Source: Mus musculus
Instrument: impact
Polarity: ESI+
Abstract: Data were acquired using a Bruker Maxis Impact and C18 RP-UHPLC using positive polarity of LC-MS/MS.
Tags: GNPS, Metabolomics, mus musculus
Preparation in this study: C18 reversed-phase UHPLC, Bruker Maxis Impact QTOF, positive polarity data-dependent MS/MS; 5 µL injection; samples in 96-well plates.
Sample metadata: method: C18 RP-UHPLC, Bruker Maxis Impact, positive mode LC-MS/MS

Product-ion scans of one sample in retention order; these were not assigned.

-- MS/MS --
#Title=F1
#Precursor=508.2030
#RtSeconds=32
mass/charge	Abund [%]
120.0801	100
121.0838	8
145.0497	3
149.0577	6
166.0862	92
167.0896	12

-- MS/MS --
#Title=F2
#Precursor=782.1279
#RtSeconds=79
mass/charge	Abund [%]
144.0801	100
145.0822	11
161.1071	24
622.0301	20
623.0391	3

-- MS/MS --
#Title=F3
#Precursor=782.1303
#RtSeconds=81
mass/charge	Abund [%]
144.0802	100
145.0831	10
161.1065	24
162.1103	5
622.0331	22
623.0319	3

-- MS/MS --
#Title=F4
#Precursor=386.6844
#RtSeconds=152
mass/charge	Abund [%]
91.0531	5
110.0697	4
112.0868	5
115.0859	8
119.0496	16
123.0415	8
136.0745	75
137.0795	6
138.0649	7
147.0428	4
157.0961	11
165.0543	22
182.0789	12
185.0941	9
202.1205	5
209.1028	7
227.1129	100
228.1149	14
244.1385	53
245.1384	11
379.2073	19
380.2146	5

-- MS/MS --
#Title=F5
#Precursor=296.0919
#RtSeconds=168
mass/charge	Abund [%]
84.0439	48
110.0706	14
130.0483	44
142.0283	14
147.0426	14
161.0588	28
162.0653	35
163.0742	20
179.0470	15
180.0224	16
181.0311	54
182.0265	20
193.0311	19
195.0462	14
196.0545	100
197.0612	20
207.0466	15
213.0050	14
213.9986	24
227.0219	14
238.0884	18
241.0346	59

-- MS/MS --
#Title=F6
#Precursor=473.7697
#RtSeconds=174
mass/charge	Abund [%]
84.0797	3
119.0489	7
129.0642	4
129.1009	21
132.1007	9
136.0745	100
137.0780	9
147.0421	7
169.1320	19
181.0957	18
197.1273	11
202.0856	3
203.1380	8
239.1492	9
240.1329	12
268.1648	10
275.1016	3
292.1272	9
399.2586	7

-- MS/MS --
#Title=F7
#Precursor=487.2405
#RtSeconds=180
mass/charge	Abund [%]
91.0533	6
115.0844	4
119.0480	8
120.0795	6
129.1004	14
136.0742	100
137.0780	10
147.0433	10
165.0536	6
181.0963	10
182.0802	6
198.1217	4
226.1176	10
239.1489	6
240.1335	8
247.1075	4
292.1284	12
293.1116	6
387.2017	4
390.1639	10
404.2283	5
407.1912	10

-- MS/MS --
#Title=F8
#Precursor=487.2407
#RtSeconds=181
mass/charge	Abund [%]
91.0528	4
115.0853	4
119.0475	10
120.0794	5
129.1002	13
136.0741	100
137.0783	9
147.0416	11
165.0528	6
181.0964	17
182.0786	5
198.1241	5
226.1195	10
239.1472	7
240.1323	7
247.1069	4
292.1280	14
293.1146	7
390.1653	13
404.2273	5
407.1876	9
408.1899	4

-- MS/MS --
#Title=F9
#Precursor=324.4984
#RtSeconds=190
mass/charge	Abund [%]
70.0647	4
86.0967	6
110.0694	100
111.0734	5
120.0785	51
121.0802	7
136.0760	4
149.0673	4
162.0995	14
166.0588	12
166.0839	8
173.0956	5
189.1059	5
207.1226	44
217.1068	14
223.1537	7
235.1182	46
236.1146	6
251.1485	5
263.1147	4
290.1540	6
320.1681	4

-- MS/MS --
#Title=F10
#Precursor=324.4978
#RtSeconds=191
mass/charge	Abund [%]
103.0533	6
110.0693	100
111.0721	12
120.0796	64
162.1019	10
163.1023	6
166.0587	19
207.1239	41
208.1239	6
217.1031	16
221.1179	6
235.1172	48
236.1207	9
269.1588	6
285.1121	6

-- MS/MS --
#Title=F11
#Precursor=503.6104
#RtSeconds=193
mass/charge	Abund [%]
70.0651	12
84.0786	11
129.1007	33
136.0735	62
137.0763	9
169.0956	21
175.1180	15
183.1462	11
200.1364	9
233.1263	100
234.1281	22
240.1320	23
254.1490	8
257.1549	10
261.1210	36
262.1259	8
299.1365	9
328.1962	7
345.2223	7
416.2534	12
424.1837	15
496.2788	8

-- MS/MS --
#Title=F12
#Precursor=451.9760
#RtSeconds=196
mass/charge	Abund [%]
120.0790	9
127.0864	7
129.1010	22
130.0643	20
132.0792	10
136.0720	6
155.0767	6
159.0909	56
160.0956	8
188.0653	8
202.0149	40
203.0186	6
208.0042	7
216.0330	8
217.0382	100
218.0413	11
226.1541	11
235.9987	14
279.1049	8
302.1064	7
395.1442	13
407.2281	6

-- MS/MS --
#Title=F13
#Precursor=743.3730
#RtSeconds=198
mass/charge	Abund [%]
136.0732	10
143.1160	45
171.1125	18
200.1005	30
201.0844	25
218.1120	27
233.1260	100
234.1292	17
261.1199	33
268.1618	10
363.1690	12
428.2467	16
444.7033	14
483.7418	10
493.2279	14
528.2633	15
528.7653	10
613.7970	11
614.2980	12
658.3190	62
658.8204	55
659.3225	21

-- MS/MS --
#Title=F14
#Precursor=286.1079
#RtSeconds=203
mass/charge	Abund [%]
117.0678	3
123.0420	9
124.0493	4
135.0783	28
136.0833	3
140.9986	6
149.0577	9
151.0552	7
155.0143	8
163.0733	100
164.0807	86
165.0847	8
169.0652	5
179.0508	8
197.0610	54
198.0645	5

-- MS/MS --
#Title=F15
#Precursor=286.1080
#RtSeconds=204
mass/charge	Abund [%]
107.0838	7
117.0669	5
121.0627	4
123.0424	11
124.0499	5
135.0786	30
136.0827	3
139.0193	3
140.9981	7
149.0570	12
151.0560	8
155.0139	9
163.0732	100
164.0807	87
165.0843	10
169.0656	4
179.0502	10
197.0607	45
198.0645	3

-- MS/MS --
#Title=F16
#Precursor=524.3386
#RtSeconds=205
mass/charge	Abund [%]
70.0640	7
72.0789	3
116.0685	18
129.1013	6
136.0715	5
157.0894	3
169.1317	100
170.1342	12
183.1501	3
185.1617	35
186.1694	3
197.1271	62
198.1276	9
211.1419	8
213.1588	24
214.1558	4
215.1378	11
310.2091	17
311.2139	4
312.1871	15
313.1972	4
425.2709	5

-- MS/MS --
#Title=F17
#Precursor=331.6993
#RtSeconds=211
mass/charge	Abund [%]
70.0641	15
86.0947	69
110.0211	22
112.0847	35
113.1054	37
115.0845	17
120.0785	47
141.1000	69
155.1159	36
166.0840	34
175.1166	75
183.1100	15
183.1347	25
185.1011	16
200.1363	24
209.1627	16
253.1624	56
263.1369	18
271.1732	16
288.1995	100
305.1581	60
322.1845	86

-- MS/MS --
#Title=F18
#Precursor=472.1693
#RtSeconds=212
mass/charge	Abund [%]
84.0428	8
112.0372	15
129.0639	6
130.0477	100
131.0497	8
135.0775	3
163.0724	33
164.0799	20
167.0134	29
168.0175	3
177.0304	8
197.0603	79
198.0633	10
199.0598	3
223.0757	22
224.0786	4
240.1016	31
241.1048	6
251.0696	8
306.1133	6
343.1277	13
397.1371	12

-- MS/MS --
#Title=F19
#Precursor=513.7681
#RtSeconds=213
mass/charge	Abund [%]
70.0636	14
110.0691	15
120.0782	14
129.0998	7
136.0733	100
137.0772	11
155.0790	16
156.0735	44
183.1467	13
217.1308	27
218.1331	10
235.1422	25
240.1683	8
245.1268	11
252.1307	10
263.1334	5
269.1508	7
337.2189	29
338.2292	9
365.2141	13
366.2111	16
423.2304	16

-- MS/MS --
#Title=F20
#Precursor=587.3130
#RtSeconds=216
mass/charge	Abund [%]
84.0424	11
86.0955	18
110.0684	21
115.0843	12
155.0906	12
175.1168	20
226.1147	12
228.1293	11
244.0896	19
266.1204	31
271.1706	11
288.1976	11
305.1321	10
323.1428	24
331.1730	12
338.1298	11
355.1564	17
408.2303	33
436.2252	100
437.2308	22
515.3212	18
550.3051	11

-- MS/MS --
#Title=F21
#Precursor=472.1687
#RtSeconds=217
mass/charge	Abund [%]
84.0428	10
112.0371	14
129.0625	5
130.0473	100
131.0507	8
147.0730	4
163.0727	36
164.0797	18
167.0141	7
177.0303	4
197.0601	71
198.0622	8
223.0751	40
224.0779	6
240.1014	26
241.1057	3
251.0703	14
306.1110	15
343.1269	14
344.1303	3
397.1387	12
472.1689	4

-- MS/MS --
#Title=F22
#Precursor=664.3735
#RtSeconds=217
mass/charge	Abund [%]
86.0948	52
171.1103	20
187.0671	16
199.1773	100
200.1808	17
227.1718	58
228.1745	9
229.0888	12
260.1925	9
284.1927	31
300.1512	38
374.2361	16
385.2407	18
413.2331	33
414.2389	9
471.2494	15
488.2737	30
489.2800	10
526.3159	9
587.3443	16
658.3830	10
664.3752	13

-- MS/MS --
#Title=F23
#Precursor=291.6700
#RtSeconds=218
mass/charge	Abund [%]
70.0631	10
86.0950	4
103.0518	12
112.0858	14
120.0787	100
121.0811	8
138.0542	4
143.0807	7
145.0765	4
166.0854	4
183.1417	5
185.1008	14
194.1157	5
211.1420	10
253.1624	45
254.1675	4
259.1512	12
270.1812	4

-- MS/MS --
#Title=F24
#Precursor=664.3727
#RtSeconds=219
mass/charge	Abund [%]
86.0950	28
102.0524	10
120.0789	17
136.0725	17
171.1110	12
199.1064	29
199.1763	59
227.0992	38
227.1723	28
229.0918	18
243.1289	19
258.1398	11
260.1921	11
283.1397	25
284.1932	18
300.1513	30
358.1917	100
374.2364	10
385.2391	9
413.2334	15
471.2503	10
488.2795	11

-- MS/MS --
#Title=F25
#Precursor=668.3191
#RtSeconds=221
mass/charge	Abund [%]
70.0640	4
120.0781	13
136.0729	16
199.1045	30
200.1077	3
227.0991	48
228.1017	6
243.1303	20
261.1399	8
283.1397	17
284.1434	3
311.1346	6
340.1814	6
358.1922	100
359.1947	20
521.2528	4

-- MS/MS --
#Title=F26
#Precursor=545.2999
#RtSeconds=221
mass/charge	Abund [%]
130.0626	9
132.0777	7
132.0975	6
159.0887	100
160.0914	14
170.0571	38
183.1099	5
187.0834	17
200.1357	8
204.1094	32
205.1122	6
215.1158	12
225.0991	8
228.1309	6
287.1447	11
298.1139	29
299.1190	7
315.1400	43
316.1438	9
341.2134	7
414.2061	8
511.2458	5

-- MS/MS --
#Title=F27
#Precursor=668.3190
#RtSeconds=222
mass/charge	Abund [%]
70.0637	4
120.0776	14
136.0721	23
137.0770	4
199.1050	31
200.1067	4
227.0990	51
228.1009	5
243.1297	20
245.1117	3
261.1414	9
283.1390	17
311.1340	5
340.1819	5
358.1921	100
359.1950	18
521.2501	4

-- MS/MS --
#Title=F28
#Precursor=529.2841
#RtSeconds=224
mass/charge	Abund [%]
84.0426	16
86.0945	19
120.0784	100
127.0850	12
129.0990	58
136.0728	98
155.0809	20
165.0520	49
182.0782	56
183.1452	28
207.1071	19
229.1517	27
235.1048	11
244.1249	21
247.1042	17
292.1239	27
293.1056	21
331.1562	12
444.2427	18
478.2213	13
511.7784	12
519.7911	13

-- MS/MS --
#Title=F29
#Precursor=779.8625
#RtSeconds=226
mass/charge	Abund [%]
70.0641	7
120.0791	9
136.0735	21
157.0945	14
166.0830	12
183.1465	9
185.0888	26
211.1415	9
235.1401	20
253.1137	19
263.1338	13
268.1606	6
332.1558	5
350.1657	100
351.1687	22
369.2068	6
386.2322	5
421.2003	9
479.2517	5
497.2634	11
660.3275	10
761.3799	5

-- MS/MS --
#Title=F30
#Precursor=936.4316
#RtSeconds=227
mass/charge	Abund [%]
86.0948	51
173.0891	67
189.1197	100
228.1299	43
272.1190	36
290.1671	45
311.1651	38
324.1491	71
329.1757	42
440.2266	40
489.7576	55
540.2812	88
540.7828	45
568.2398	44
616.3080	49
616.8082	41
652.3199	40
660.8299	61
661.3378	45
751.3895	38
879.4439	37
924.4153	53

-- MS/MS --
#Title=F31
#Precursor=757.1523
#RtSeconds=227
mass/charge	Abund [%]
101.0694	13
120.0774	56
129.0981	23
166.0833	100
167.0862	10
173.1249	50
201.1186	28
216.1296	12
226.1136	22
237.1185	50
347.1665	13
354.2085	35
355.2108	11
365.1788	13
422.2410	12
470.7710	13
503.2375	15
524.3117	16
706.3492	11
730.3959	19
732.4178	22
732.9230	11

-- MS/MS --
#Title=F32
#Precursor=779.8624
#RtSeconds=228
mass/charge	Abund [%]
120.0784	15
136.0719	24
157.0942	16
166.0827	13
185.0901	31
211.1409	10
235.1400	35
253.1143	22
263.1319	11
264.1337	7
268.1625	9
292.1248	6
332.1539	9
350.1664	100
351.1689	18
369.2086	12
421.1962	7
450.1923	6
497.2656	17
660.3168	6
759.3835	6
761.3562	9

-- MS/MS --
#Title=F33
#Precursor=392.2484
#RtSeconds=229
mass/charge	Abund [%]
86.0945	15
120.0781	100
121.0812	9
233.1607	19
245.1822	5

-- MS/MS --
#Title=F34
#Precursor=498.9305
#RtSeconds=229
mass/charge	Abund [%]
70.0635	8
120.0783	100
121.0816	10
129.0993	28
141.0989	14
169.0945	15
186.1200	16
199.1041	13
217.1289	28
218.1322	6
219.1459	38
220.1476	5
227.0988	27
245.1237	12
247.1392	18
258.1405	10
276.1509	6
326.1662	10
333.1866	5
461.2646	10
462.2270	5
467.2498	8

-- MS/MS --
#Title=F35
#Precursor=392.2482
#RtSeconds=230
mass/charge	Abund [%]
86.0944	18
103.0512	3
120.0778	100
121.0817	10
233.1607	14
245.1806	4

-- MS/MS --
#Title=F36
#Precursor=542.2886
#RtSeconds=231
mass/charge	Abund [%]
70.0638	8
120.0781	100
121.0813	7
129.0989	28
130.0824	7
141.0992	12
147.1091	6
169.0937	13
186.1194	9
199.1043	22
201.1190	7
217.1291	30
219.1453	48
220.1481	5
227.0975	41
228.1009	5
234.1415	14
240.1316	5
245.1246	9
247.1387	18
248.1412	5
326.1644	11

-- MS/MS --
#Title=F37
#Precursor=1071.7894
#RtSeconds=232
mass/charge	Abund [%]
171.1104	25
173.0885	40
199.1040	24
203.0800	44
233.1458	100
274.0923	25
304.1809	30
369.1714	23
500.2254	31
599.2923	24
692.3253	27
707.7053	33
708.0393	41
708.3695	24
769.4132	25
797.9197	36
798.4215	39
860.1096	56
860.4424	89
860.7737	71
861.1096	28
989.1718	24

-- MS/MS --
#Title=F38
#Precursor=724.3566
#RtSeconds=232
mass/charge	Abund [%]
86.0940	22
120.0787	15
132.0994	21
169.1302	55
187.1406	16
197.1249	44
215.1351	26
217.1302	16
233.1454	100
245.1243	15
285.1146	19
326.1645	66
327.1648	18
346.1692	16
457.2000	16
475.2116	16
542.7413	31
543.2432	28
551.7509	21
570.2835	19
658.8118	16
671.3279	16

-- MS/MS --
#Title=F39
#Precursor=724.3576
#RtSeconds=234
mass/charge	Abund [%]
86.0942	45
132.0995	20
169.1321	54
187.1397	22
197.1252	50
198.0837	16
203.0818	25
215.1349	33
216.0933	22
217.1291	18
233.1456	100
245.1257	15
285.1147	16
326.1653	62
327.1662	24
346.1729	23
391.6836	16
475.2124	22
542.7401	20
543.2444	21
551.7462	15
570.2834	15

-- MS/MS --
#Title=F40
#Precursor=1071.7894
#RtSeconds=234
mass/charge	Abund [%]
173.0883	31
199.1058	20
203.0819	45
233.1455	100
304.1827	28
316.1623	22
369.1693	21
500.2299	26
692.3248	24
701.7020	21
702.0354	20
707.7076	26
708.0415	30
708.3768	28
769.0802	20
769.4119	19
797.9208	38
798.4243	42
860.1099	61
860.4423	76
860.7786	60
861.1088	30

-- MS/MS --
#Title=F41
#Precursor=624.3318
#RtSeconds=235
mass/charge	Abund [%]
201.1191	3
477.9801	5
539.9965	12
558.0071	4
622.0181	100

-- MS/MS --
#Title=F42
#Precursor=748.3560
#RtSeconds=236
mass/charge	Abund [%]
104.0507	12
175.1048	4
183.1457	53
184.1493	6
185.0892	14
203.0976	15
205.0935	12
211.1398	56
212.1433	6
229.0988	6
314.1104	8
316.1277	12
318.1756	24
319.1769	5
342.1781	10
415.2267	100
416.2294	23
431.1850	8
544.2734	6
546.2624	14
547.2664	5
748.3589	11

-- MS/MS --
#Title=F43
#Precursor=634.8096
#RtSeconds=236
mass/charge	Abund [%]
70.0627	16
120.0775	10
130.0601	10
136.0745	12
147.0729	13
229.0889	8
233.1222	13
243.1001	13
246.1411	17
256.1410	10
279.1293	100
280.1324	12
284.1357	15
342.1742	10
357.1444	10
359.2024	11
390.1677	9
470.2313	12
504.2003	9
600.2676	9
612.3771	10
617.2936	12

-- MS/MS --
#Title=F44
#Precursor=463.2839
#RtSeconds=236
mass/charge	Abund [%]
86.0945	18
120.0781	100
121.0807	9
132.0984	4
191.1144	89
192.1177	12
219.1089	41
220.1121	6
233.1599	11
245.1821	23
246.1844	3
332.1906	4

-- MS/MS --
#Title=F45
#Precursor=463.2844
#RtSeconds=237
mass/charge	Abund [%]
86.0946	22
120.0781	100
121.0815	11
132.0993	3
191.1145	84
192.1180	12
219.1086	31
220.1108	4
233.1608	10
245.1823	18
261.1562	3

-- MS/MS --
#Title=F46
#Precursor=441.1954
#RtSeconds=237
mass/charge	Abund [%]
117.0311	5
145.0253	31
146.0283	3
149.0564	4
177.0513	100
178.0545	11
265.1499	9

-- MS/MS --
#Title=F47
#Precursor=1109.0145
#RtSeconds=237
mass/charge	Abund [%]
183.1461	16
184.1042	7
211.1405	25
212.0993	43
309.1512	7
316.1459	10
318.1754	7
413.1973	8
415.2277	100
416.2308	24
422.2336	14
527.2370	11
546.2662	10
624.2871	6
737.3718	9
845.3964	10
845.8992	8
950.9434	40
951.4459	36
951.9485	21
952.4479	10
1109.0148	76

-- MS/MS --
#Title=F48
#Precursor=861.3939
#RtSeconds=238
mass/charge	Abund [%]
70.0639	4
136.0735	18
157.0948	10
166.0832	11
183.1470	5
185.0883	23
253.1119	21
268.1608	5
299.1335	41
300.1353	6
327.1292	49
328.1318	11
332.1565	7
350.1655	100
351.1683	21
369.2066	6
421.2016	10
426.1933	12
427.1963	4
497.2632	8
632.3330	4
660.3253	8

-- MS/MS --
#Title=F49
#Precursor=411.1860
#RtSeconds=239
mass/charge	Abund [%]
117.0313	5
119.0461	4
145.0260	39
146.0296	5
147.0415	46
148.0443	5
149.0560	5
177.0519	100
178.0541	9
235.1412	7
265.1500	6

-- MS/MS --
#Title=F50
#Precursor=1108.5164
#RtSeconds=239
mass/charge	Abund [%]
183.1459	21
205.0936	10
211.1404	28
212.1003	44
274.0875	17
316.1459	10
337.2465	11
415.2281	94
416.2308	24
422.2312	15
462.2602	100
463.2633	28
480.2705	87
481.2728	16
498.2818	51
516.2931	12
527.2396	13
845.4008	12
950.9450	35
951.4481	31
951.9485	23
1108.5182	41

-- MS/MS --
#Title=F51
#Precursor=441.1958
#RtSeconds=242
mass/charge	Abund [%]
117.0307	3
145.0254	35
146.0283	4
149.0570	4
177.0514	100
178.0551	11
265.1501	9

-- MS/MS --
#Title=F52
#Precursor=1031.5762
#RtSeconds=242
mass/charge	Abund [%]
126.0191	10
337.2478	6
355.2584	6
462.2607	32
463.2641	9
480.2706	100
481.2732	29
482.2714	8
498.2807	17
499.2831	5
1031.5787	4

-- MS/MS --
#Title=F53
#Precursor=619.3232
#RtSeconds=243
mass/charge	Abund [%]
120.0780	90
141.0987	10
169.0935	19
199.1042	15
204.1302	17
217.1293	38
219.1452	100
220.1493	17
227.0990	46
245.1237	21
247.1394	59
326.1653	41
351.1962	21
374.1658	10
450.2621	13
455.9801	12
460.7396	13
461.2407	10
475.9859	10
477.9802	18
539.9971	46
558.0070	18

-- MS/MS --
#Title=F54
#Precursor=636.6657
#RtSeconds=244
mass/charge	Abund [%]
86.0950	12
102.0524	8
110.0690	15
115.0832	11
155.0895	8
226.1134	18
228.1288	10
244.0876	15
266.1206	28
322.1820	14
323.1407	24
331.1674	11
355.1555	17
358.1300	9
395.6882	18
396.1876	8
408.2293	27
435.2629	9
436.2228	100
437.2255	21
533.2731	8
548.3469	7

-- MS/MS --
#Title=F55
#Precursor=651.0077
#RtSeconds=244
mass/charge	Abund [%]
120.0779	100
121.0811	11
129.1004	15
141.1004	19
169.0943	16
199.1027	14
201.1191	15
217.1300	42
218.1334	8
219.1457	89
220.1472	8
227.0979	38
230.1095	35
231.1128	8
244.0882	10
245.1248	25
247.1393	44
248.1435	8
300.1856	13
326.1660	22
337.2158	12
594.3103	9

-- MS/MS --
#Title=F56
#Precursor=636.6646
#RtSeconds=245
mass/charge	Abund [%]
86.0936	12
102.0522	11
110.0680	18
155.0882	13
226.1134	21
228.1289	10
244.0898	14
266.1197	35
276.1562	8
299.1635	8
305.1528	8
322.1823	11
323.1415	21
331.1703	11
355.1552	17
395.6867	17
408.2287	26
435.2642	11
436.2218	100
437.2242	22
533.2729	10
550.2993	8

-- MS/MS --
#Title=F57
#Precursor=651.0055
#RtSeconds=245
mass/charge	Abund [%]
120.0779	55
129.1002	10
141.0975	14
155.0782	13
169.0917	20
173.1282	17
183.1452	18
199.0997	11
201.1201	38
213.0847	13
217.1271	26
219.1448	61
220.1459	12
227.0969	26
230.1079	100
245.1236	13
246.1288	10
247.1378	34
300.1873	24
337.2182	21
365.2086	24
594.3137	19

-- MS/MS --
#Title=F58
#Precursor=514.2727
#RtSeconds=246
mass/charge	Abund [%]
126.0195	55
157.0972	9
199.1428	15
208.0597	13
211.1455	10
223.1447	9
227.1394	25
235.1416	9
253.1508	16
307.2368	16
317.2207	31
335.2302	100
336.2330	31
337.2423	11
353.2414	49
354.2436	13
371.2521	11
460.2414	49
461.2466	17
478.2544	44
479.2550	13
496.2643	13

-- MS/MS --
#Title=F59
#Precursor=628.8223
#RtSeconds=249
mass/charge	Abund [%]
86.0937	10
120.0776	73
141.0990	10
169.0946	15
199.1034	13
199.1767	8
217.1307	29
218.1440	16
219.1445	100
220.1472	12
227.0977	43
244.1255	8
245.1238	16
247.1384	43
248.1408	8
318.1740	10
326.1638	26
345.6863	8
365.2125	22
464.2812	8
467.7465	13
503.7670	8

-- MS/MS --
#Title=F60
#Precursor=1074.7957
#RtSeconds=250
mass/charge	Abund [%]
86.0942	23
171.1094	25
173.0878	34
199.1035	30
203.0815	44
233.1446	100
304.1800	30
369.1699	28
698.3423	30
701.7002	21
702.0336	26
707.7034	31
708.0383	32
708.3684	26
769.4070	23
797.9206	40
798.4198	46
860.1064	55
860.4399	78
860.7750	56
861.1045	39
989.4957	22
